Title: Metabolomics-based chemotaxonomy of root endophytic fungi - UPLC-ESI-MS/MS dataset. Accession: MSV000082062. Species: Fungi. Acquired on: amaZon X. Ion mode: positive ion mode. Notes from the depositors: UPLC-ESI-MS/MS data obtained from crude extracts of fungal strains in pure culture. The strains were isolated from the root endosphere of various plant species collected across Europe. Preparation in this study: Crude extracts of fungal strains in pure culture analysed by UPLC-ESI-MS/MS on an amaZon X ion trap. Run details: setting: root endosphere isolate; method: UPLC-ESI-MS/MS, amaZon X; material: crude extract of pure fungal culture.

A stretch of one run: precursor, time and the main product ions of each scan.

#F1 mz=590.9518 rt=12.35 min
m/z 479.3889  999; 480.3918  376; 296.2942  170; 572.4530  144; 294.2353  128; 277.1981  97; 312.1774  87; 573.4515  81; 350.3342  77; 478.3771  71.

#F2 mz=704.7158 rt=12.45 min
m/z 577.2147  999; 350.1522  842; 477.2311  275; 578.1973  249; 351.1068  176; 232.0981  145; 368.1504  130; 478.2116  83; 233.0525  47; 591.2628  46.

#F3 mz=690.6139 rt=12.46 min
m/z 682.3177  999; 350.1519  394; 563.2424  331; 683.2646  270; 577.2503  220; 336.1811  174; 463.2415  131; 564.2518  99; 210.1140  94; 477.2591  69.

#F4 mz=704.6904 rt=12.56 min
m/z 577.2468  999; 350.1384  916; 477.2265  278; 578.2058  254; 232.0917  139; 368.1769  131; 351.1190  123; 591.2159  72; 579.1475  51; 250.0339  47.

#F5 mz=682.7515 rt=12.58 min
m/z 210.0999  999; 228.1124  330; 555.2334  291; 455.2632  190; 211.0745  135; 654.2908  129; 556.2315  124; 328.1549  55; 472.7806  44; 228.9735  33.

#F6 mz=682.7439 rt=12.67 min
m/z 210.1100  999; 228.1123  367; 555.2304  276; 455.2681  212; 654.3298  112; 556.2633  97; 211.0479  97; 200.0943  88; 456.1783  56; 224.1074  45.

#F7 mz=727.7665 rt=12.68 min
m/z 682.3405  999; 683.2984  326; 210.1330  216; 228.1277  56; 684.3075  54; 455.2578  53; 555.2275  51; 556.2777  42; 211.1439  29; 473.1570  20.

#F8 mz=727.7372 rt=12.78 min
m/z 682.3312  999; 683.3080  282; 210.1038  222; 228.0935  125; 555.2559  70; 455.2601  38; 556.2760  29; 473.2629  22; 684.3323  21.

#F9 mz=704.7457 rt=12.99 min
m/z 577.2496  999; 350.1530  947; 578.2151  265; 477.2667  245; 232.1015  230; 351.1725  195; 368.1449  151; 478.2487  51; 579.2291  51; 250.1036  48.

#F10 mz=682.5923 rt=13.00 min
m/z 210.1172  999; 228.0963  400; 555.2484  298; 455.2249  193; 556.2230  111; 211.1424  97; 229.1300  70; 200.1010  65; 473.0402  62; 428.1682  57.

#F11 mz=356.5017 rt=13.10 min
m/z 338.3135  999; 296.3010  603; 339.3128  251; 297.3237  116; 314.3824  21.

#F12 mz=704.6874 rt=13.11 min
m/z 577.2440  999; 350.1536  984; 578.2311  254; 477.1820  249; 351.1230  169; 232.0974  113; 368.1220  97; 352.1650  78; 478.2143  49; 364.2105  44.

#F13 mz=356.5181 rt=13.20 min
m/z 338.3092  999; 296.3120  606; 339.3686  108; 297.2871  52.

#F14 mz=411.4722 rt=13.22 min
m/z 393.2453  999; 394.2890  275; 191.0523  235; 215.1258  86; 175.1207  66; 213.0847  61; 173.0527  57; 267.1169  55; 231.0901  41; 395.3477  40.

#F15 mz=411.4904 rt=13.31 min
m/z 393.2606  999; 394.2758  320; 191.0415  166; 215.0956  85; 323.2074  71; 267.0945  66; 173.0834  57; 352.3374  42; 392.3782  42; 231.0484  41.

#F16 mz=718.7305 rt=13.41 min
m/z 591.2618  999; 364.1717  800; 350.1633  329; 592.2321  258; 491.2442  184; 365.1708  178; 232.1067  107; 477.2656  96; 246.1031  91; 382.2204  85.

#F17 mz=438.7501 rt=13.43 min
m/z 422.3075  999; 296.3311  856; 404.3126  615; 314.3408  243; 324.3108  192; 420.3966  161; 378.3589  151; 338.3365  149; 297.2712  121; 354.3303  113.

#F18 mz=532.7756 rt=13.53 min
m/z 514.4879  999; 515.4290  422; 296.2964  202; 516.4709  68; 297.2661  37; 496.4657  37.

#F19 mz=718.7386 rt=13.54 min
m/z 591.2509  999; 364.1494  809; 350.1404  247; 592.2690  228; 491.2355  150; 365.1715  136; 246.1662  125; 232.1077  103; 351.1516  69; 382.1519  69.

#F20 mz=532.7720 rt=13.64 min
m/z 514.4359  999; 515.4656  354; 296.3026  220; 516.4554  102; 297.3116  56; 513.4183  28; 236.1794  26; 195.0327  26.

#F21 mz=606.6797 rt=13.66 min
m/z 588.5684  999; 589.5584  462; 590.5724  108; 587.5725  29; 483.3128  27; 312.2908  25; 338.2916  24.

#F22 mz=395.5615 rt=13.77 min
m/z 377.2843  999; 311.2286  969; 269.1675  399; 293.1798  331; 251.1474  282; 378.2702  245; 312.1255  212; 325.2386  190; 307.1775  188; 376.3040  164.

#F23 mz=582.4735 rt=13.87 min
m/z 286.0288  999; 562.5452  236; 287.0280  164; 563.5441  144; 242.9821  103; 564.4979  94; 522.4861  79; 296.2555  43; 288.0457  42; 566.4618  41.

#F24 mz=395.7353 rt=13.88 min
m/z 311.1971  999; 377.2637  934; 293.1887  445; 269.1816  371; 251.1400  288; 378.2413  247; 307.2437  207; 312.1946  195; 325.2237  132; 253.1897  103.

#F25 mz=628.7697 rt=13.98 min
m/z 296.3022  999; 314.3338  788; 610.4924  275; 297.2770  226; 315.3069  163; 592.5626  86; 611.5145  71; 593.5012  46; 612.4211  38; 598.5533  20.

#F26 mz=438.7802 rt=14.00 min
m/z 422.3259  999; 420.3534  415; 338.3295  171; 421.3677  109; 144.0336  67; 296.2998  58; 380.3219  54; 366.3585  52; 339.3117  34; 410.3963  26.

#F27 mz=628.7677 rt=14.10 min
m/z 296.2986  999; 314.3189  891; 610.4941  550; 611.4591  248; 297.2726  184; 315.3008  146; 609.4484  109; 612.4628  98; 593.5214  92; 556.4111  75.

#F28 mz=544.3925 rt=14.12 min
m/z 296.3128  999; 297.2954  225; 352.3024  146; 526.2792  78; 314.2915  77; 324.3516  53; 394.3015  48; 334.3053  46; 353.3721  45; 527.3668  43.

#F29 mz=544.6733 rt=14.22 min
m/z 296.2751  999; 512.3689  548; 352.3535  357; 297.2977  204; 527.3680  200; 511.3347  173; 513.3086  147; 324.2404  128; 526.3396  126; 353.3397  122.

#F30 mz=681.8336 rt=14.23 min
m/z 663.5444  999; 340.3600  599; 664.5234  528; 310.2918  447; 296.2889  387; 328.2802  209; 645.5496  181; 341.3075  170; 322.3214  163; 311.2777  135.

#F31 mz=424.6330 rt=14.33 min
m/z 406.3468  999; 407.3294  316; 350.3279  143; 296.3032  131; 351.3156  64; 396.3934  60; 360.3921  59; 408.3020  48; 404.4330  30; 397.3892  26.

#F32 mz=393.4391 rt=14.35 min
m/z 270.0635  999; 375.2726  991; 268.1364  796; 376.2316  729; 374.2785  502; 269.0935  502; 278.8971  433; 174.0759  431; 116.1468  399; 309.1333  389.

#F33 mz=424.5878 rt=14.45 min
m/z 406.3433  999; 407.3349  279; 405.4329  179; 296.3065  123; 350.3405  111; 364.2715  106; 404.3876  86; 378.3492  51; 396.3330  49; 360.3954  39.

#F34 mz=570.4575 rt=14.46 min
m/z 526.3116  999; 552.3018  797; 232.9963  489; 230.9607  423; 248.0089  414; 296.2808  371; 247.0251  318; 542.3242  290; 553.3651  268; 509.3132  260.

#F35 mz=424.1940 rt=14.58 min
m/z 404.3526  999; 405.3460  305; 406.3397  275; 364.3640  232; 126.0771  109; 365.3556  95; 296.2950  65; 407.3515  51; 324.3267  27; 394.3629  25.

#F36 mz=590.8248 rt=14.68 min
m/z 312.3008  999; 338.3079  474; 572.5638  472; 294.2892  335; 573.5104  238; 313.3386  213; 296.3171  146; 339.3294  93; 562.7224  58; 310.1975  44.

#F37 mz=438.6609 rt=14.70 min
m/z 296.3441  999; 392.2989  960; 420.3228  348; 297.3374  211; 393.3365  172; 421.3467  120; 160.1000  107; 314.2851  85; 394.3434  66; 410.2927  57.

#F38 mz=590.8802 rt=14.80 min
m/z 312.3318  999; 338.3544  412; 294.2704  402; 572.5212  392; 313.3084  262; 573.5501  257; 297.3221  86; 339.2709  83; 295.2350  69; 562.5798  60.

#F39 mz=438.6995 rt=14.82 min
m/z 296.3019  999; 420.3312  558; 338.3966  463; 392.3612  440; 410.3243  434; 366.2912  208; 421.3761  206; 396.2990  205; 314.3363  177; 297.2774  161.

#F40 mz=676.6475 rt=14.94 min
m/z 563.2354  999; 336.1170  814; 549.1915  562; 350.1633  389; 463.1970  306; 449.2139  196; 337.1251  186; 550.1852  151; 218.0566  138; 564.2390  127.

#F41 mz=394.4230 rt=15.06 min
m/z 296.2704  999; 297.2774  221; 322.2632  106; 336.2911  65; 266.1660  62; 376.3148  61; 366.3421  53; 252.1455  35; 140.0915  33; 375.2254  31.

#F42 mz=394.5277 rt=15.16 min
m/z 296.2689  999; 297.2736  246; 116.0423  169; 366.2979  128; 294.2994  126; 322.2801  114; 270.2407  102; 336.3276  83; 349.2425  76; 376.2609  73.

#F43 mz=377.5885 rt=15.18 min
m/z 171.0901  999; 159.0943  866; 157.1127  598; 251.1141  595; 293.1592  582; 253.1462  455; 197.0819  281; 185.1131  266; 252.2107  228; 307.1905  201.

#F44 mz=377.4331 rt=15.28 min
m/z 251.0951  999; 293.1607  999; 307.1695  364; 157.0863  347; 253.1380  317; 294.1934  235; 197.0413  211; 171.1162  205; 159.1078  200; 297.1419  186.

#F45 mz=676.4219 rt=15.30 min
m/z 563.2355  999; 336.1375  931; 549.2197  397; 350.1400  393; 463.1904  358; 564.2418  185; 337.1270  149; 449.2033  108; 218.0836  103; 354.1229  95.

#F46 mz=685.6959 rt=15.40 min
m/z 640.3118  999; 669.3163  234; 641.2352  228; 668.3445  225; 667.5077  103; 666.2944  97; 515.2632  96; 196.0885  64; 389.0052  60; 597.3676  57.

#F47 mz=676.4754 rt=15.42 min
m/z 336.1218  999; 563.2251  983; 350.1139  532; 549.2643  486; 463.2184  332; 564.2461  286; 337.1730  198; 218.0226  170; 449.1840  156; 351.1383  110.

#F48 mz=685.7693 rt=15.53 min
m/z 640.2513  999; 515.2946  208; 641.3262  179; 668.2926  144; 669.3433  129; 405.0245  101; 196.0933  92; 552.1804  88; 666.4011  79; 382.0531  71.

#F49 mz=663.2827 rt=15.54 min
m/z 551.2587  999; 607.2850  894; 552.2727  308; 608.2673  287; 495.2155  277; 549.2187  242; 336.1655  239; 496.2642  195; 449.1931  114; 550.2289  92.

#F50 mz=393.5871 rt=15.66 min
m/z 268.1359  999; 269.1420  317; 267.1480  275; 296.3101  199; 335.2739  193; 134.1052  193; 251.1004  125; 323.2403  118; 199.0686  98; 211.1768  85.

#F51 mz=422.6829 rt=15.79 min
m/z 350.3038  999; 334.3420  490; 351.2878  258; 335.2921  141; 404.3398  104; 332.3012  72; 294.2723  62; 364.3184  58; 405.3490  58; 333.3297  54.

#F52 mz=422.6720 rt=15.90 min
m/z 350.2845  999; 334.3232  470; 351.3162  250; 335.3010  129; 404.3158  127; 296.2939  111; 332.3504  104; 352.2336  93; 392.1513  87; 405.3589  66.

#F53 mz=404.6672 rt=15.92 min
m/z 386.3334  999; 387.2725  267; 385.2665  110; 126.1634  61; 334.1648  58; 359.0806  57; 127.9905  54; 340.1156  52; 361.3189  52; 360.9593  50.

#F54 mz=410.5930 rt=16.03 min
m/z 368.3503  999; 350.3588  731; 338.3328  371; 369.3516  324; 351.3427  155; 339.3407  135; 296.3171  82; 297.3089  49; 352.4076  24; 370.3098  20.

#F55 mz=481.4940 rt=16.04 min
m/z 355.1663  999; 410.3111  261; 462.4022  259; 356.1873  234; 325.2094  129; 424.3291  105; 408.2224  72; 453.2480  58; 422.2115  52; 464.4673  52.

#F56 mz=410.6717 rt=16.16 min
m/z 368.3768  999; 350.3537  804; 338.2988  493; 351.2739  149; 392.3004  130; 393.2852  124; 369.3639  107; 296.3286  88; 297.2822  86; 339.2840  78.

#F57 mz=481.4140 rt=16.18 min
m/z 424.3426  999; 336.3308  677; 422.3653  597; 462.3784  550; 355.1725  340; 410.3863  303; 464.4140  228; 423.4226  195; 461.4000  179; 337.3386  175.

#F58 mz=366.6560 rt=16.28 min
m/z 294.3059  999; 348.2975  962; 338.3503  721; 349.3629  297; 296.3264  204; 295.2443  154; 339.3358  137; 112.1429  54; 267.2153  41; 266.1927  39.

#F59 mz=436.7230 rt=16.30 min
m/z 364.3275  999; 365.3033  218; 324.3132  139; 366.2669  88; 310.3429  64; 296.2792  57; 418.3340  51; 420.2401  47; 394.3517  43; 350.3866  38.

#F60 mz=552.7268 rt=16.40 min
m/z 229.0370  999; 257.0334  938; 256.0628  771; 257.9876  172; 230.0471  167; 213.0287  157; 241.0472  124; 186.0006  118; 247.0401  111; 213.9772  104.

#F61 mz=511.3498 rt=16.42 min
m/z 443.3324  999; 296.2868  379; 444.3033  304; 425.3294  143; 297.2980  91; 364.3717  76; 426.3527  55; 493.3259  54; 445.2936  36; 494.3444  25.

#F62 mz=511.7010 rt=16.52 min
m/z 443.3499  999; 296.3147  402; 444.3531  313; 425.3618  104; 297.3595  79; 493.3274  72; 445.2939  54; 426.3626  38.

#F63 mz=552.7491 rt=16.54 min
m/z 257.0474  999; 256.0265  714; 229.0412  712; 258.0517  275; 230.0290  159; 494.3640  131; 496.4937  131; 186.0007  126; 213.9850  112; 241.0936  109.

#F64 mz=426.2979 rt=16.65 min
m/z 368.3514  999; 324.2713  833; 296.2706  616; 322.3186  589; 294.2756  363; 327.1635  346; 407.3677  333; 338.2570  300; 369.3723  295; 408.2852  280.

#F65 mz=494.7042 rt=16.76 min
m/z 424.3293  999; 422.4153  753; 350.3658  641; 423.4189  250; 351.3672  184; 476.4328  49; 420.4274  34.

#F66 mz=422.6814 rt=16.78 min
m/z 336.2322  999; 337.2316  328; 296.2980  265; 134.0732  226; 322.2300  126; 148.0599  125; 350.2241  95; 351.2473  94; 404.3825  66; 338.2935  58.

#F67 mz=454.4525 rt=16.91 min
m/z 296.3059  999; 382.3776  714; 144.0116  557; 175.9985  328; 422.3660  324; 297.2770  230; 383.4237  170; 338.3044  167; 436.4032  145; 368.3381  134.

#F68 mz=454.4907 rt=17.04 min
m/z 382.3372  999; 325.2898  908; 296.2930  722; 324.2960  586; 381.3119  553; 436.3701  493; 380.3457  453; 383.4219  412; 422.3364  374; 176.0501  355.

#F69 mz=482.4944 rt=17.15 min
m/z 394.3198  999; 322.3277  449; 368.3164  373; 395.3411  262; 324.3206  248; 438.3376  206; 296.3253  173; 410.3371  104; 350.3034  96; 439.4013  88.

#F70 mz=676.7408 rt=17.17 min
m/z 563.2248  999; 336.1205  874; 549.2509  489; 350.1437  443; 463.2171  266; 564.2361  228; 449.2381  177; 337.1165  128; 218.0838  120; 550.1759  112.

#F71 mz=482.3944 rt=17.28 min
m/z 408.3803  999; 296.3140  380; 409.3418  330; 394.3600  325; 322.3316  279; 410.3962  231; 324.3429  211; 368.3227  181; 462.3607  146; 352.2303  136.

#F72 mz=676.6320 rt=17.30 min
m/z 563.2402  999; 336.1405  910; 549.2343  467; 350.1508  394; 337.0999  214; 463.2299  207; 564.2572  175; 438.2871  105; 218.0604  99; 351.1291  99.

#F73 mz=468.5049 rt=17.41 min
m/z 380.3235  999; 381.3618  343; 368.3270  279; 452.4267  229; 394.3051  203; 396.3704  155; 413.1329  128; 438.3711  125; 308.2587  123; 422.3392  109.

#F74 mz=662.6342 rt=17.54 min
m/z 549.2220  999; 336.1275  792; 449.2222  264; 550.1898  212; 337.1435  163; 551.2306  132; 218.0836  113; 354.1458  100; 607.3189  59; 450.1985  50.

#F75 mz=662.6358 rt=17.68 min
m/z 549.2113  999; 336.1151  945; 449.1752  290; 550.2232  234; 551.2430  171; 337.1488  133; 218.1076  117; 354.1292  90; 607.2039  70; 450.1064  62.

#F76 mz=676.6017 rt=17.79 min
m/z 563.2349  999; 336.1360  881; 549.2274  431; 350.1665  414; 463.2145  262; 337.1055  233; 564.1829  174; 232.0804  123; 354.1517  116; 218.0757  102.

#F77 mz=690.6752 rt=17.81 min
m/z 350.1274  999; 563.2278  934; 577.1873  431; 336.1323  415; 351.1399  294; 463.1534  231; 564.2537  223; 232.0865  177; 578.2148  143; 296.2892  141.

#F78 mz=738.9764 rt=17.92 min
m/z 456.3549  999; 474.3739  451; 482.2780  437; 457.3282  290; 483.3197  186; 500.2993  157; 236.0964  157; 475.3158  138; 458.3854  62; 501.4056  42.

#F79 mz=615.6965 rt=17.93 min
m/z 597.3777  999; 598.4254  384; 523.3798  280; 541.3870  161; 531.3168  99; 503.2871  95; 317.1598  84; 321.1931  83; 385.3680  83; 505.3717  80.

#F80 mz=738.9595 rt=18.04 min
m/z 456.3471  999; 474.3359  467; 482.3282  420; 457.3581  230; 236.1059  167; 500.3704  154; 483.2978  128; 475.3502  124; 501.3344  49; 484.3328  39.

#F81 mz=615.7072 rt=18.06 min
m/z 597.4090  999; 598.4108  450; 523.4521  201; 337.2027  178; 505.4251  178; 503.3127  112; 339.2369  110; 541.3924  99; 517.3058  96; 524.4312  93.

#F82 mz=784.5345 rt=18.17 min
m/z 764.4292  999; 765.4328  826; 766.5959  785; 748.2274  671; 760.1930  635; 502.2395  545; 722.5122  535; 776.3032  533; 599.3881  515; 721.3746  476.

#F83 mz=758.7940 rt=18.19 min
m/z 664.3077  999; 738.5341  920; 665.2806  566; 739.5065  532; 711.3259  468; 710.2823  427; 673.5677  279; 428.9607  269; 480.3684  214; 666.1238  191.

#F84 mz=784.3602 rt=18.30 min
m/z 718.5917  999; 766.3644  979; 764.4503  874; 707.2217  840; 687.3345  791; 522.3005  740; 763.7655  680; 765.2354  659; 774.2719  625; 745.8981  607.

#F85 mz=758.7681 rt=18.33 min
m/z 738.4032  999; 739.4322  948; 480.3253  865; 664.3345  856; 577.4777  775; 503.3265  688; 710.3329  684; 673.4450  664; 668.2557  661; 711.2546  641.

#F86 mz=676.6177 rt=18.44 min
m/z 563.2085  999; 336.1207  919; 549.2450  496; 350.1683  459; 463.1832  264; 564.1901  184; 218.0218  133; 449.1619  130; 337.1135  129; 351.0965  98.

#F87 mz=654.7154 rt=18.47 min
m/z 210.1181  999; 196.1239  822; 553.6658  686; 214.1073  551; 441.2000  384; 541.2249  354; 554.6411  272; 228.1255  232; 626.3541  220; 578.6591  191.

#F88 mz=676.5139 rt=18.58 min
m/z 563.2422  999; 336.1260  785; 350.0981  538; 549.2729  369; 463.1874  367; 449.2292  229; 564.2167  218; 550.2344  164; 354.1484  142; 337.0669  112.

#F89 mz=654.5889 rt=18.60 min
m/z 210.1011  999; 196.0855  886; 553.7127  761; 214.0862  541; 441.1513  417; 527.1988  339; 541.2006  298; 554.6757  288; 427.1365  230; 228.1114  214.

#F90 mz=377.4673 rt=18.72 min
m/z 251.1507  999; 278.9177  722; 157.1019  603; 159.0694  599; 197.0799  413; 253.2139  373; 320.8129  353; 293.1186  272; 171.1245  271; 249.0575  240.

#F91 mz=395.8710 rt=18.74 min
m/z 376.2535  999; 363.2592  711; 377.2365  639; 251.0998  464; 311.2064  450; 269.1640  335; 378.3047  309; 271.1534  247; 253.1526  242; 337.2314  221.

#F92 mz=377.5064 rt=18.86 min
m/z 251.1260  999; 159.1225  384; 278.8820  360; 293.1792  335; 197.0738  319; 157.0262  294; 252.1544  281; 253.1953  259; 171.1509  249; 269.0459  224.

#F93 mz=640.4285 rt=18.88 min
m/z 196.0968  999; 527.2189  518; 214.0638  390; 427.1608  200; 631.3660  145; 618.6782  103; 542.6405  93; 620.5620  92; 576.0850  80; 197.1431  79.

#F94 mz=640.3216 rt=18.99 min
m/z 196.0929  999; 214.0864  330; 527.1704  304; 427.2359  134; 528.1220  97; 620.2694  93; 477.9887  77; 612.2415  75; 361.8881  66; 593.2407  66.

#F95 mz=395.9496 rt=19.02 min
m/z 363.2470  999; 376.2466  917; 269.1563  755; 377.2260  695; 311.1717  663; 251.1297  639; 378.2608  616; 271.1428  519; 337.2200  502; 253.1600  470.

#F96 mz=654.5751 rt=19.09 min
m/z 196.0864  999; 210.1160  978; 214.1029  630; 527.2086  395; 541.1959  347; 542.1977  287; 441.2341  248; 626.2076  175; 211.1089  145; 197.1869  133.

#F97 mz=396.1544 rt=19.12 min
m/z 363.2528  999; 253.1077  672; 377.2588  609; 337.2423  472; 271.1732  435; 376.2723  412; 378.2917  390; 251.1407  342; 364.2700  304; 269.1949  274.

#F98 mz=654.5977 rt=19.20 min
m/z 210.0770  999; 196.0866  979; 214.0315  680; 228.1027  598; 527.2076  497; 441.2127  449; 541.2574  404; 627.2998  246; 542.1879  221; 626.1377  213.

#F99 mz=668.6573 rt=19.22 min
m/z 210.1199  999; 196.0868  286; 228.0799  277; 441.2340  267; 459.1292  207; 542.1526  198; 541.3095  179; 214.0386  153; 555.2999  134; 200.0307  99.

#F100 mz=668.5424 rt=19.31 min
m/z 210.0939  999; 196.0854  352; 542.2380  352; 541.2080  325; 228.1133  305; 214.0179  300; 555.2478  225; 441.1065  197; 569.5522  167; 455.2234  146.

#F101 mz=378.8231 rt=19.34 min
m/z 253.1286  999; 171.0617  847; 159.0867  581; 295.1141  548; 199.0886  512; 157.0435  451; 185.1241  279; 323.1713  238; 251.1461  230; 145.0709  198.
